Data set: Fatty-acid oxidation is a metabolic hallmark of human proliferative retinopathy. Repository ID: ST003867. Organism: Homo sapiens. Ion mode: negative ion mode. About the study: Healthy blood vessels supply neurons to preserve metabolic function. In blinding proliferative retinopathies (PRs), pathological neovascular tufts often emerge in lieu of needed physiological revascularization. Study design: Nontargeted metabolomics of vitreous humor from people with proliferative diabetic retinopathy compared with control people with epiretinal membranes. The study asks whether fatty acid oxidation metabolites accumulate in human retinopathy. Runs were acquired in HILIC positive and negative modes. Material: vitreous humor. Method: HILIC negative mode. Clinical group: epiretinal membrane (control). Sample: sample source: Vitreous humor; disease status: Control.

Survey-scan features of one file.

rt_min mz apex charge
4.35 387.027 3.8e6 -
4.36 135.030 4.0e6 -
4.37 113.022 1.9e6 -
4.38 135.030 4.5e6 -
4.41 89.024 3.9e6 -
4.43 99.006 2.4e6 -
4.43 135.030 5.4e6 -
4.43 511.328 4.7e6 1
4.48 135.030 1.2e7 1
4.49 89.024 3.5e6 1
4.50 99.006 2.1e6 1
4.51 89.024 3.4e6 -
4.51 99.007 1.8e6 -
4.55 99.006 2.1e6 -
4.56 165.041 2.1e6 -
4.57 127.001 8.6e6 -
4.63 89.024 3.6e6 -
4.63 271.085 3.5e6 -
4.63 433.297 3.4e6 1
4.65 94.981 2.0e6 -
4.68 407.281 4.1e6 -
4.68 94.981 2.1e6 -
4.72 89.024 3.5e6 -
4.74 94.981 2.6e6 -
4.75 89.024 3.3e6 -
4.76 99.006 3.3e6 -
4.76 145.014 2.3e6 1
4.76 96.976 1.9e6 -
4.76 89.024 4.1e6 1
4.76 115.004 2.2e6 -
4.77 172.958 1.1e7 -
4.79 96.976 8.3e6 -
4.79 99.006 3.4e6 1
4.79 98.972 9.1e6 -
4.79 174.954 7.1e6 -
4.79 176.949 3.4e6 -
4.79 94.981 3.6e6 -
4.79 188.970 2.2e6 -
4.80 173.009 3.2e6 1
4.81 115.004 5.3e6 -
4.81 94.981 3.3e6 -
4.85 94.981 2.8e6 -
4.86 127.001 7.1e6 -
4.86 285.101 4.3e6 -
4.87 511.328 3.4e6 1
4.87 433.297 2.8e6 1
4.87 407.281 2.4e6 1
4.88 115.004 5.8e6 -
4.89 89.024 2.8e6 -
4.92 94.981 2.5e6 -
4.93 127.001 6.0e6 -
4.94 175.025 1.6e8 1
4.94 115.004 9.9e6 -
4.94 87.009 2.8e6 1
4.95 94.981 2.3e6 -
4.96 87.009 2.4e6 -
4.98 94.981 3.0e6 -
4.98 127.001 5.0e6 -
4.98 89.024 2.9e6 -
5.02 94.981 3.4e6 -
5.03 142.021 4.5e6 -
5.03 127.001 5.1e6 -
5.05 94.981 3.2e6 -
5.07 175.043 6.5e7 1
5.07 207.070 2.4e7 1
5.07 193.054 1.5e7 1
5.07 176.043 3.3e6 1
5.08 99.006 2.1e6 1
5.08 96.976 2.0e6 -
5.09 94.981 3.7e6 -
5.10 127.001 4.3e6 -
5.10 89.024 3.9e6 1
5.11 127.001 4.3e6 -
5.13 186.974 6.9e6 -
5.13 285.047 2.0e6 -
5.14 94.981 3.8e6 -
5.16 96.976 3.2e6 -
5.17 94.981 4.0e6 -
5.21 89.024 4.0e6 -
5.21 174.954 4.7e6 -
5.21 173.009 4.0e6 -
5.21 127.001 3.8e6 -
5.21 154.947 3.5e6 -
5.22 96.976 4.6e6 -
5.22 94.981 4.2e6 -
5.23 98.972 2.0e6 -
5.24 89.024 3.5e6 -
5.24 99.006 2.1e6 -
5.28 96.976 4.0e6 -
5.29 96.976 3.7e6 -
5.31 89.024 3.4e6 -
5.32 167.021 2.4e7 1
5.32 94.981 4.8e6 -
5.32 99.006 2.1e6 1
5.33 89.024 3.8e6 -
5.34 96.976 2.7e6 -
5.35 87.009 2.0e6 -
5.36 96.976 2.8e6 -
5.38 94.981 5.3e6 -
5.38 89.024 3.6e6 -
5.38 156.991 3.1e6 -
5.38 176.043 2.4e6 -
5.38 87.009 2.3e6 -
5.39 87.009 2.1e6 -
5.41 94.981 4.9e6 -
5.46 87.009 2.3e6 -
5.47 94.981 5.1e6 -
5.47 96.976 2.4e6 -
5.47 89.024 3.3e6 -
5.47 127.001 2.9e6 -
5.47 87.009 2.2e6 -
5.49 94.981 5.3e6 -
5.53 87.009 2.4e6 -
5.54 96.976 2.2e6 -
5.54 89.024 3.4e6 -
5.56 127.001 2.7e6 -
5.56 94.981 5.6e6 -
5.56 99.006 2.0e6 -
5.61 94.981 5.4e6 -
5.62 127.001 2.7e6 -
5.62 87.009 2.4e6 -
5.65 89.024 3.2e6 -
5.66 96.976 1.9e6 -
5.68 89.024 3.2e6 -
5.70 94.981 6.1e6 -
5.77 94.981 5.7e6 -
5.77 87.009 2.6e6 1
5.78 127.001 2.2e6 -
5.80 87.009 2.2e6 -
5.81 127.001 2.3e6 -
5.83 94.981 6.3e6 -
5.84 89.024 3.2e6 -
5.86 155.002 2.0e6 -
5.94 155.002 2.0e6 -
5.95 87.009 2.2e6 1
5.98 87.009 1.9e6 -
5.99 87.009 1.8e6 -
5.99 89.024 2.9e6 -
6.02 127.001 1.9e6 -
6.02 94.981 6.3e6 -
6.06 89.024 2.7e6 -
6.08 89.024 2.5e6 -
6.08 127.001 1.9e6 -
6.11 94.981 6.3e6 -
6.12 89.024 2.7e6 -
6.14 94.981 6.3e6 -
6.15 76.970 1.8e6 -
6.16 155.002 2.3e6 -
6.20 94.981 6.4e6 -
6.21 155.002 1.9e6 -
6.30 89.024 2.7e6 -
6.30 155.002 2.2e6 -
6.33 89.024 2.4e6 -
6.33 155.002 2.0e6 -
6.33 94.981 6.6e6 -
6.40 94.981 6.7e6 -
6.41 155.002 2.0e6 -
6.41 76.970 1.8e6 -
6.43 155.002 2.0e6 -
6.46 89.024 2.3e6 -
6.47 155.002 2.1e6 -
6.49 89.024 2.2e6 -
6.50 94.981 5.5e6 -
6.51 89.024 2.2e6 -
6.51 155.002 2.0e6 -
6.54 155.002 2.2e6 -
6.55 94.981 6.7e6 -
6.59 155.002 2.2e6 -
6.60 89.024 2.3e6 1
6.64 94.981 7.1e6 -
6.64 155.002 2.2e6 -
6.67 89.024 2.0e6 -
6.67 94.981 6.9e6 -
6.71 155.002 2.0e6 -
6.72 94.981 6.9e6 -
6.76 89.024 2.1e6 -
6.79 94.981 7.1e6 -
6.80 155.002 2.1e6 -
6.85 155.002 2.2e6 -
6.86 89.024 2.0e6 -
6.87 94.981 7.7e6 -
6.87 155.002 2.3e6 -
6.87 76.970 1.9e6 -
6.93 94.981 6.9e6 -
6.94 89.024 1.8e6 -
6.94 155.002 2.3e6 -
6.97 155.002 2.2e6 -
6.99 155.002 2.4e6 1
7.00 89.024 1.9e6 -
7.03 89.024 1.9e6 -
7.04 94.981 7.0e6 -
7.05 94.981 7.4e6 -
7.07 89.024 1.8e6 -
7.07 155.002 2.1e6 -
7.10 89.024 1.9e6 -
7.12 94.981 7.5e6 -
7.12 155.002 2.5e6 -
7.14 89.024 1.8e6 -
7.17 174.041 3.4e6 -
7.17 155.002 2.3e6 -
